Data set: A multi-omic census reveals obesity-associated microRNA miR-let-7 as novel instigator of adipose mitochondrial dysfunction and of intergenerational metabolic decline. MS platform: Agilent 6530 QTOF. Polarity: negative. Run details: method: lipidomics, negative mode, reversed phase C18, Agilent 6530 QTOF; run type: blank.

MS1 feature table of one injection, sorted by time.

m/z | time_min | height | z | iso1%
181.070 | 5.11 | 1.1e3 | - | -
138.022 | 5.11 | 1.4e3 | - | -
485.012 | 5.12 | 9.7e2 | - | -
301.007 | 5.13 | 1.0e3 | - | -
1036.994 | 5.14 | 1.0e3 | - | -
403.006 | 5.15 | 1.1e3 | - | -
305.161 | 5.15 | 1.1e3 | - | -
283.036 | 5.16 | 1.5e3 | - | -
430.159 | 5.16 | 1.2e3 | - | -
171.105 | 5.16 | 1.1e3 | - | -
202.034 | 5.16 | 9.7e2 | - | -
285.186 | 5.16 | 1.4e3 | - | -
444.979 | 5.16 | 1.0e3 | - | -
642.996 | 5.16 | 9.3e2 | - | -
340.128 | 5.18 | 1.5e3 | - | -
181.075 | 5.18 | 1.2e3 | - | -
441.255 | 5.18 | 1.1e3 | - | -
500.174 | 5.18 | 9.2e2 | - | -
160.978 | 5.19 | 1.7e3 | - | -
269.091 | 5.19 | 1.1e3 | - | -
297.085 | 5.19 | 1.0e3 | - | -
347.149 | 5.19 | 9.3e2 | - | -
417.323 | 5.21 | 1.0e3 | - | -
305.215 | 5.22 | 1.6e3 | - | -
401.142 | 5.22 | 1.1e3 | - | -
202.038 | 5.24 | 1.1e3 | - | -
441.008 | 5.24 | 1.1e3 | - | -
751.008 | 5.24 | 1.1e3 | - | -
417.040 | 5.25 | 1.5e3 | - | -
423.143 | 5.25 | 1.2e3 | - | -
382.016 | 5.25 | 1.0e3 | - | -
337.230 | 5.25 | 1.2e3 | - | -
311.170 | 5.25 | 1.1e3 | - | -
375.183 | 5.25 | 1.0e3 | - | -
499.027 | 5.25 | 9.5e2 | - | -
297.246 | 5.26 | 1.0e3 | - | -
475.212 | 5.26 | 9.7e2 | - | -
160.062 | 5.26 | 9.4e2 | - | -
340.332 | 5.26 | 9.4e2 | - | -
234.979 | 5.27 | 1.2e3 | - | -
403.009 | 5.27 | 1.2e3 | - | -
444.987 | 5.28 | 1.2e3 | - | -
455.106 | 5.28 | 1.1e3 | - | -
203.030 | 5.28 | 1.1e3 | - | -
792.866 | 5.28 | 9.1e2 | - | -
403.125 | 5.29 | 1.1e3 | - | -
365.344 | 5.29 | 9.3e2 | - | -
197.053 | 5.30 | 1.7e3 | - | -
202.033 | 5.30 | 1.0e3 | - | -
284.268 | 5.30 | 1.0e3 | - | -
223.143 | 5.31 | 1.5e3 | - | -
241.218 | 5.31 | 1.3e3 | - | -
300.013 | 5.31 | 1.3e3 | - | -
253.036 | 5.31 | 1.3e3 | - | -
403.010 | 5.33 | 1.1e3 | - | -
288.025 | 5.34 | 1.0e3 | - | -
447.032 | 5.34 | 9.7e2 | - | -
179.058 | 5.35 | 1.2e3 | - | -
240.982 | 5.35 | 9.9e2 | - | -
171.105 | 5.35 | 1.4e3 | - | -
669.007 | 5.35 | 1.3e3 | - | -
401.138 | 5.35 | 1.3e3 | - | -
666.492 | 5.35 | 1.1e3 | 1 | 37
221.003 | 5.36 | 1.5e3 | - | -
423.146 | 5.36 | 1.1e3 | - | -
378.102 | 5.37 | 9.7e2 | - | -
209.009 | 5.38 | 1.5e3 | - | -
958.966 | 5.38 | 9.3e2 | - | -
482.153 | 5.39 | 1.1e3 | - | -
430.163 | 5.39 | 1.1e3 | - | -
159.113 | 5.39 | 9.4e2 | - | -
216.937 | 5.39 | 9.4e2 | - | -
340.132 | 5.40 | 1.1e3 | - | -
240.980 | 5.40 | 9.9e2 | - | -
129.057 | 5.40 | 9.6e2 | - | -
179.061 | 5.40 | 9.3e2 | - | -
552.501 | 5.40 | 1.5e3 | - | -
159.081 | 5.40 | 1.4e3 | - | -
382.018 | 5.40 | 9.8e2 | - | -
102.936 | 5.40 | 9.4e2 | - | -
195.086 | 5.41 | 1.4e3 | - | -
138.024 | 5.41 | 1.1e3 | - | -
146.972 | 5.43 | 1.3e3 | - | -
221.005 | 5.43 | 1.2e3 | - | -
526.991 | 5.43 | 1.0e3 | - | -
269.090 | 5.44 | 1.0e3 | - | -
744.990 | 5.45 | 9.1e2 | - | -
160.976 | 5.45 | 1.8e3 | - | -
277.187 | 5.45 | 1.5e3 | - | -
423.141 | 5.45 | 1.3e3 | - | -
663.000 | 5.45 | 9.2e2 | - | -
337.231 | 5.46 | 1.4e3 | - | -
449.004 | 5.47 | 1.2e3 | - | -
441.255 | 5.48 | 1.1e3 | - | -
464.018 | 5.48 | 1.0e3 | - | -
121.035 | 5.49 | 1.5e3 | - | -
269.246 | 5.49 | 1.4e3 | - | -
455.103 | 5.49 | 1.1e3 | - | -
300.016 | 5.50 | 9.2e2 | - | -
285.185 | 5.51 | 1.4e3 | - | -
751.007 | 5.51 | 1.0e3 | - | -
118.974 | 5.51 | 9.1e2 | - | -
375.182 | 5.52 | 1.1e3 | - | -
157.124 | 5.53 | 1.2e3 | - | -
217.165 | 5.53 | 1.0e3 | - | -
269.248 | 5.54 | 1.5e3 | - | -
195.086 | 5.54 | 1.4e3 | - | -
203.031 | 5.54 | 1.4e3 | - | -
180.977 | 5.55 | 1.1e3 | - | -
160.979 | 5.56 | 1.3e3 | - | -
965.999 | 5.56 | 1.1e3 | - | -
118.971 | 5.56 | 1.1e3 | - | -
217.122 | 5.57 | 1.7e3 | - | -
283.037 | 5.57 | 1.4e3 | - | -
340.126 | 5.57 | 1.2e3 | - | -
240.982 | 5.57 | 1.0e3 | - | -
202.040 | 5.57 | 1.0e3 | - | -
134.048 | 5.57 | 9.6e2 | - | -
489.283 | 5.58 | 1.6e3 | - | -
146.972 | 5.58 | 1.5e3 | - | -
269.091 | 5.59 | 1.0e3 | - | -
457.000 | 5.59 | 1.5e3 | - | -
305.163 | 5.59 | 1.1e3 | - | -
505.001 | 5.59 | 1.0e3 | - | -
417.323 | 5.59 | 1.0e3 | - | -
365.028 | 5.59 | 9.4e2 | - | -
181.073 | 5.60 | 1.2e3 | - | -
575.430 | 5.60 | 1.0e3 | - | -
155.002 | 5.61 | 1.4e3 | - | -
297.246 | 5.61 | 1.0e3 | - | -
202.031 | 5.61 | 1.0e3 | - | -
403.120 | 5.62 | 1.3e3 | - | -
253.035 | 5.62 | 1.2e3 | - | -
226.984 | 5.62 | 9.3e2 | - | -
453.396 | 5.63 | 1.6e3 | 1 | 37
441.001 | 5.63 | 1.4e3 | - | -
575.437 | 5.63 | 1.1e3 | - | -
449.006 | 5.63 | 9.4e2 | - | -
255.015 | 5.64 | 1.3e3 | - | -
444.985 | 5.64 | 1.2e3 | - | -
301.006 | 5.64 | 9.9e2 | - | -
377.096 | 5.64 | 9.8e2 | - | -
523.003 | 5.64 | 9.3e2 | - | -
269.250 | 5.64 | 1.4e3 | - | -
160.976 | 5.64 | 1.3e3 | - | -
337.234 | 5.64 | 1.3e3 | - | -
311.171 | 5.65 | 1.4e3 | - | -
335.036 | 5.65 | 1.3e3 | - | -
382.014 | 5.66 | 9.5e2 | - | -
285.184 | 5.67 | 1.3e3 | - | -
96.971 | 5.67 | 1.0e3 | - | -
449.002 | 5.68 | 1.2e3 | - | -
138.023 | 5.69 | 1.5e3 | - | -
269.247 | 5.69 | 1.3e3 | - | -
455.107 | 5.69 | 1.1e3 | - | -
378.100 | 5.69 | 9.5e2 | - | -
421.161 | 5.69 | 1.7e3 | - | -
284.268 | 5.69 | 1.3e3 | - | -
613.003 | 5.69 | 9.8e2 | - | -
158.939 | 5.71 | 1.4e3 | - | -
195.087 | 5.71 | 1.3e3 | - | -
388.036 | 5.73 | 1.3e3 | - | -
146.975 | 5.73 | 1.1e3 | - | -
226.981 | 5.73 | 1.1e3 | - | -
234.979 | 5.73 | 9.8e2 | - | -
441.253 | 5.74 | 9.4e2 | - | -
171.101 | 5.74 | 1.2e3 | - | -
362.985 | 5.74 | 1.2e3 | - | -
219.007 | 5.74 | 1.2e3 | - | -
362.982 | 5.75 | 1.2e3 | - | -
423.144 | 5.75 | 1.2e3 | - | -
217.123 | 5.78 | 1.8e3 | - | -
155.002 | 5.78 | 1.5e3 | - | -
146.972 | 5.78 | 1.4e3 | - | -
203.033 | 5.78 | 1.2e3 | - | -
221.005 | 5.78 | 1.1e3 | - | -
401.136 | 5.78 | 1.1e3 | - | -
160.978 | 5.79 | 1.5e3 | - | -
121.035 | 5.79 | 1.5e3 | - | -
180.977 | 5.79 | 1.1e3 | - | -
195.995 | 5.79 | 1.0e3 | - | -
202.038 | 5.80 | 9.7e2 | - | -
531.005 | 5.80 | 9.5e2 | - | -
134.051 | 5.80 | 9.1e2 | - | -
751.010 | 5.81 | 1.2e3 | - | -
792.862 | 5.81 | 1.0e3 | - | -
337.233 | 5.82 | 1.3e3 | - | -
221.008 | 5.82 | 9.9e2 | - | -
253.036 | 5.82 | 9.9e2 | - | -
455.107 | 5.83 | 1.2e3 | - | -
403.124 | 5.83 | 1.2e3 | - | -
695.006 | 5.83 | 1.0e3 | - | -
98.943 | 5.84 | 1.1e3 | - | -
401.140 | 5.85 | 1.0e3 | - | -
403.012 | 5.85 | 9.3e2 | - | -
579.394 | 5.86 | 1.0e3 | - | -
335.039 | 5.87 | 1.3e3 | - | -
464.022 | 5.87 | 9.9e2 | - | -
1036.993 | 5.88 | 1.1e3 | - | -
867.006 | 5.88 | 1.0e3 | - | -
956.983 | 5.88 | 1.5e3 | - | -
792.858 | 5.88 | 9.1e2 | - | -
321.006 | 5.89 | 1.3e3 | - | -
441.254 | 5.89 | 1.0e3 | - | -
217.168 | 5.89 | 9.8e2 | - | -
305.218 | 5.90 | 1.6e3 | - | -
288.025 | 5.90 | 9.4e2 | - | -
219.007 | 5.91 | 1.1e3 | - | -
284.272 | 5.91 | 9.2e2 | - | -
335.037 | 5.92 | 1.5e3 | - | -
179.059 | 5.92 | 1.2e3 | - | -
403.013 | 5.92 | 1.2e3 | - | -
673.432 | 5.92 | 1.1e3 | 1 | 50
297.086 | 5.92 | 1.0e3 | - | -
216.938 | 5.93 | 9.3e2 | - | -
221.004 | 5.94 | 1.3e3 | - | -
470.034 | 5.94 | 1.1e3 | - | -
744.996 | 5.94 | 1.0e3 | - | -
417.321 | 5.94 | 9.3e2 | - | -
280.981 | 5.95 | 1.2e3 | - | -
118.972 | 5.95 | 1.1e3 | - | -
171.100 | 5.96 | 1.4e3 | - | -
146.972 | 5.96 | 1.2e3 | - | -
903.500 | 5.97 | 1.1e3 | - | -
378.100 | 5.97 | 1.1e3 | - | -
121.035 | 5.98 | 1.6e3 | - | -
613.007 | 5.98 | 1.3e3 | - | -
401.136 | 5.98 | 1.1e3 | - | -
155.032 | 5.98 | 1.0e3 | - | -
403.122 | 5.98 | 1.2e3 | - | -
401.144 | 5.98 | 9.8e2 | - | -
1036.996 | 5.98 | 9.6e2 | - | -
180.975 | 5.99 | 1.0e3 | - | -
158.939 | 6.01 | 1.4e3 | - | -
577.449 | 6.01 | 1.3e3 | 1 | 40
397.229 | 6.01 | 1.2e3 | - | -
280.983 | 6.01 | 1.1e3 | - | -
171.106 | 6.02 | 1.3e3 | - | -
613.417 | 6.02 | 9.3e2 | - | -
381.302 | 6.02 | 9.1e2 | - | -
321.010 | 6.03 | 1.1e3 | - | -
470.031 | 6.03 | 1.0e3 | - | -
417.038 | 6.04 | 1.4e3 | - | -
221.007 | 6.04 | 1.1e3 | - | -
505.002 | 6.04 | 1.1e3 | - | -
467.412 | 6.04 | 1.1e3 | - | -
138.026 | 6.04 | 9.8e2 | - | -
283.039 | 6.05 | 1.5e3 | - | -
291.200 | 6.06 | 1.5e3 | - | -
403.009 | 6.06 | 1.4e3 | - | -
537.023 | 6.07 | 1.4e3 | - | -
179.059 | 6.07 | 1.2e3 | - | -
181.076 | 6.07 | 1.0e3 | - | -
482.154 | 6.07 | 1.1e3 | - | -
171.138 | 6.07 | 1.1e3 | - | -
269.248 | 6.08 | 1.4e3 | - | -
464.017 | 6.08 | 1.2e3 | - | -
475.211 | 6.08 | 1.0e3 | - | -
382.018 | 6.09 | 1.3e3 | - | -
240.100 | 6.09 | 1.1e3 | - | -
509.377 | 6.09 | 1.0e3 | - | -
531.002 | 6.09 | 1.0e3 | - | -
161.047 | 6.09 | 9.2e2 | - | -
423.138 | 6.11 | 9.8e2 | - | -
567.010 | 6.11 | 9.5e2 | - | -
365.033 | 6.11 | 9.2e2 | - | -
277.185 | 6.12 | 1.3e3 | - | -
269.090 | 6.12 | 1.2e3 | - | -
203.030 | 6.12 | 1.1e3 | - | -
240.979 | 6.12 | 1.1e3 | - | -
441.252 | 6.12 | 9.4e2 | - | -
325.186 | 6.12 | 9.4e2 | - | -
447.033 | 6.12 | 9.7e2 | - | -
202.033 | 6.12 | 9.2e2 | - | -
353.206 | 6.13 | 1.7e3 | - | -
441.255 | 6.13 | 9.7e2 | - | -
546.019 | 6.13 | 9.6e2 | - | -
179.061 | 6.14 | 1.4e3 | - | -
579.400 | 6.14 | 9.4e2 | - | -
300.013 | 6.15 | 1.4e3 | - | -
159.081 | 6.15 | 1.4e3 | - | -
566.450 | 6.15 | 1.2e3 | - | -
340.128 | 6.15 | 1.2e3 | - | -
797.039 | 6.15 | 1.2e3 | - | -
226.982 | 6.15 | 1.1e3 | - | -
253.036 | 6.15 | 1.1e3 | - | -
595.542 | 6.17 | 1.7e3 | 1 | 50
444.985 | 6.17 | 1.2e3 | - | -
255.014 | 6.17 | 1.0e3 | - | -
403.125 | 6.17 | 1.2e3 | - | -
277.188 | 6.19 | 1.2e3 | - | -
423.144 | 6.19 | 1.0e3 | - | -
155.002 | 6.20 | 1.6e3 | - | -
301.008 | 6.21 | 1.0e3 | - | -
470.035 | 6.21 | 1.0e3 | - | -
295.229 | 6.22 | 9.5e2 | - | -
160.065 | 6.22 | 9.1e2 | - | -
223.142 | 6.22 | 1.7e3 | - | -
159.080 | 6.22 | 1.4e3 | - | -
362.984 | 6.22 | 1.2e3 | - | -
353.201 | 6.23 | 1.4e3 | - | -
305.168 | 6.23 | 1.1e3 | - | -
1254.765 | 6.23 | 9.8e2 | 1 | 77
171.102 | 6.24 | 1.5e3 | - | -
937.581 | 6.24 | 1.0e3 | 1 | 61
203.032 | 6.24 | 1.0e3 | - | -
382.015 | 6.25 | 1.0e3 | - | -
98.944 | 6.26 | 1.0e3 | - | -
321.012 | 6.27 | 1.0e3 | - | -
744.998 | 6.27 | 9.4e2 | - | -
667.510 | 6.27 | 9.3e2 | 1 | 47
375.179 | 6.27 | 9.2e2 | - | -
397.228 | 6.27 | 1.3e3 | - | -
441.001 | 6.28 | 1.4e3 | - | -
157.125 | 6.28 | 1.3e3 | - | -
447.036 | 6.28 | 9.6e2 | - | -
335.036 | 6.29 | 1.4e3 | - | -
300.011 | 6.29 | 1.4e3 | - | -
482.154 | 6.29 | 1.3e3 | - | -
340.127 | 6.30 | 1.5e3 | - | -
146.972 | 6.30 | 1.3e3 | - | -
219.007 | 6.30 | 1.2e3 | - | -
219.009 | 6.31 | 1.4e3 | - | -
403.121 | 6.31 | 1.2e3 | - | -
202.034 | 6.31 | 1.1e3 | - | -
159.111 | 6.31 | 9.6e2 | - | -
155.035 | 6.32 | 9.6e2 | - | -
321.005 | 6.32 | 1.1e3 | - | -
269.245 | 6.33 | 1.4e3 | - | -
382.012 | 6.33 | 1.1e3 | - | -
656.889 | 6.33 | 1.0e3 | - | -
197.053 | 6.35 | 1.8e3 | - | -
283.039 | 6.35 | 1.4e3 | - | -
247.173 | 6.35 | 1.3e3 | - | -
180.978 | 6.35 | 1.2e3 | - | -
240.982 | 6.36 | 1.2e3 | - | -
983.000 | 6.36 | 1.2e3 | - | -
1191.776 | 6.36 | 1.2e3 | 1 | 87
403.128 | 6.36 | 9.1e2 | - | -
241.217 | 6.36 | 1.1e3 | - | -
234.978 | 6.36 | 1.1e3 | - | -
483.137 | 6.36 | 9.8e2 | - | -
423.140 | 6.37 | 1.1e3 | - | -
455.104 | 6.38 | 1.1e3 | - | -
382.017 | 6.38 | 1.0e3 | - | -
288.017 | 6.38 | 9.9e2 | - | -
958.967 | 6.39 | 9.3e2 | - | -
233.031 | 6.40 | 1.6e3 | - | -
649.009 | 6.41 | 9.2e2 | - | -
481.426 | 6.41 | 1.4e3 | - | -
520.911 | 6.41 | 1.1e3 | - | -
157.086 | 6.41 | 1.1e3 | - | -
269.092 | 6.41 | 1.1e3 | - | -
531.002 | 6.41 | 9.9e2 | - | -
337.232 | 6.42 | 1.3e3 | - | -
613.006 | 6.42 | 1.1e3 | - | -
449.002 | 6.43 | 1.3e3 | - | -
505.002 | 6.43 | 1.3e3 | - | -
217.168 | 6.43 | 1.0e3 | - | -
297.248 | 6.44 | 1.0e3 | - | -
626.571 | 6.44 | 9.5e2 | - | -
567.012 | 6.44 | 9.2e2 | - | -
160.062 | 6.45 | 9.7e2 | - | -
291.199 | 6.46 | 1.5e3 | - | -
321.006 | 6.46 | 1.3e3 | - | -
403.009 | 6.46 | 1.2e3 | - | -
531.444 | 6.46 | 1.2e3 | - | -
255.020 | 6.46 | 1.0e3 | - | -
202.040 | 6.46 | 9.5e2 | - | -
241.220 | 6.46 | 1.2e3 | - | -
129.979 | 6.46 | 9.6e2 | - | -
423.149 | 6.47 | 1.1e3 | - | -
485.010 | 6.47 | 1.1e3 | - | -
146.976 | 6.47 | 9.9e2 | - | -
489.281 | 6.48 | 1.6e3 | - | -
381.302 | 6.48 | 9.4e2 | - | -
352.212 | 6.48 | 9.4e2 | - | -
155.003 | 6.50 | 1.6e3 | - | -
362.986 | 6.51 | 1.3e3 | - | -
605.003 | 6.51 | 9.3e2 | - | -
403.122 | 6.51 | 1.1e3 | - | -
397.230 | 6.52 | 1.0e3 | - | -
563.465 | 6.53 | 9.2e2 | - | -
284.270 | 6.54 | 1.1e3 | - | -
423.147 | 6.54 | 1.1e3 | - | -
195.994 | 6.54 | 9.8e2 | - | -
397.226 | 6.55 | 1.5e3 | - | -
269.246 | 6.55 | 1.2e3 | - | -
983.009 | 6.56 | 1.6e3 | - | -
1079.972 | 6.56 | 1.1e3 | - | -
792.863 | 6.56 | 9.7e2 | - | -
384.940 | 6.56 | 9.6e2 | - | -
203.031 | 6.56 | 1.2e3 | - | -
202.035 | 6.56 | 1.2e3 | - | -
401.133 | 6.57 | 1.3e3 | - | -
155.032 | 6.57 | 1.0e3 | - | -
277.186 | 6.58 | 1.6e3 | - | -
181.072 | 6.58 | 1.4e3 | - | -
180.978 | 6.58 | 1.2e3 | - | -
523.005 | 6.59 | 1.0e3 | - | -
